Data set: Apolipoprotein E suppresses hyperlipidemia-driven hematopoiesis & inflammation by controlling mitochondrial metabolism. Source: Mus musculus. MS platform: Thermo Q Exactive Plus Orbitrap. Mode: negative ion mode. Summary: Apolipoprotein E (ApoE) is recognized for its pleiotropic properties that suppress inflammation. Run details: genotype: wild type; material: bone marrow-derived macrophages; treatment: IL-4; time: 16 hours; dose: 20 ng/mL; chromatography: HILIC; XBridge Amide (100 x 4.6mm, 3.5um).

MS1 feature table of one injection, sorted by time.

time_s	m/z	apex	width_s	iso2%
514	197.0490	8.3e4	13	-
514	125.0358	7.5e4	20	-
514	297.1016	7.3e4	7	-
516	156.9829	1.2e6	13	-
516	279.0421	7.9e5	8	-
516	172.9860	6.0e5	12	-
516	312.0261	5.9e5	8	-
516	79.9573	5.9e5	7	-
516	162.9573	4.9e5	16	-
516	192.0018	3.9e5	8	-
516	314.9805	3.5e5	23	-
516	412.9581	2.1e5	13	-
516	284.2678	1.8e5	38	-
516	396.9809	1.6e5	21	-
516	292.1404	1.3e5	23	-
516	100.0404	1.1e5	10	-
516	106.0411	1.1e5	55	-
516	337.0550	1.1e5	13	-
516	351.1124	1.0e5	7	-
516	377.0203	1.0e5	8	-
516	116.0787	9.9e4	12	-
516	213.1498	7.9e4	40	-
516	195.0875	6.3e4	25	-
516	141.0625	6.1e4	25	-
518	135.0453	4.4e5	63	-
518	251.9952	3.4e5	20	-
518	410.0037	3.4e5	10	-
518	133.0524	3.3e5	38	-
518	123.9910	1.9e5	10	-
518	281.2490	1.5e5	63	-
518	237.9796	1.3e5	7	-
518	127.0514	9.0e4	66	-
519	156.7849	8.3e5	21	-
519	157.0078	2.6e5	16	-
519	124.0189	2.1e5	16	-
519	91.0304	2.0e5	66	-
519	123.9959	1.9e5	18	-
519	385.9588	1.4e5	21	-
519	95.0252	6.4e4	33	-
521	157.1961	1.3e6	15	-
521	255.2332	1.0e6	103	-
521	157.0651	8.4e5	18	-
521	156.7882	6.4e5	20	-
521	136.9418	5.8e5	18	-
521	156.9394	5.3e5	15	-
521	124.0002	4.7e5	26	-
521	112.8960	4.2e5	15	-
521	157.0121	3.7e5	23	-
521	240.9524	2.1e5	13	-
521	160.9932	1.9e5	13	-
521	164.9544	1.8e5	15	-
521	159.9654	1.7e5	20	-
521	132.9413	1.6e5	12	-
521	284.9787	1.6e5	13	-
521	133.1063	1.4e5	12	-
521	184.9862	1.1e5	10	-
521	382.9566	1.0e5	10	-
521	132.9881	9.1e4	7	-
521	227.2016	6.9e4	28	-
522	426.8784	9.6e5	13	-
522	157.0441	7.4e5	18	-
522	156.9997	7.1e5	16	-
522	232.9209	5.6e5	15	-
522	156.9677	4.9e5	16	-
522	156.9781	3.2e5	16	-
522	304.8565	2.5e5	15	-
522	338.9299	2.3e5	12	-
522	186.0175	2.2e5	16	-
522	356.9417	2.2e5	13	-
522	306.8537	1.8e5	12	-
522	143.9707	1.7e5	18	-
522	404.8313	1.6e5	8	-
522	118.9309	1.6e5	18	-
522	624.8328	1.6e5	10	-
522	369.8502	1.4e5	11	-
522	371.8476	1.4e5	10	-
522	402.8338	1.3e5	10	-
522	630.9053	1.2e5	11	-
522	273.8700	1.1e5	12	-
522	430.8741	1.0e5	8	-
522	199.1706	1.0e5	28	-
522	436.9471	1.0e5	16	-
522	495.8664	9.4e4	8	-
522	445.1876	7.1e4	10	-
524	393.8949	1.1e6	13	-
524	580.9108	1.0e6	13	-
524	321.9596	9.4e5	16	-
524	123.9550	9.1e5	18	-
524	295.9173	7.8e5	15	-
524	491.8714	7.4e5	11	-
524	711.8740	7.2e5	11	-
524	646.8793	6.5e5	11	-
524	428.8759	6.5e5	11	-
524	395.8922	6.4e5	13	-
524	678.8911	6.0e5	11	-
524	524.8549	5.0e5	10	-
524	493.8692	4.4e5	13	-
524	434.9489	3.9e5	21	-
524	228.0645	3.9e5	18	-
524	526.8522	3.9e5	11	-
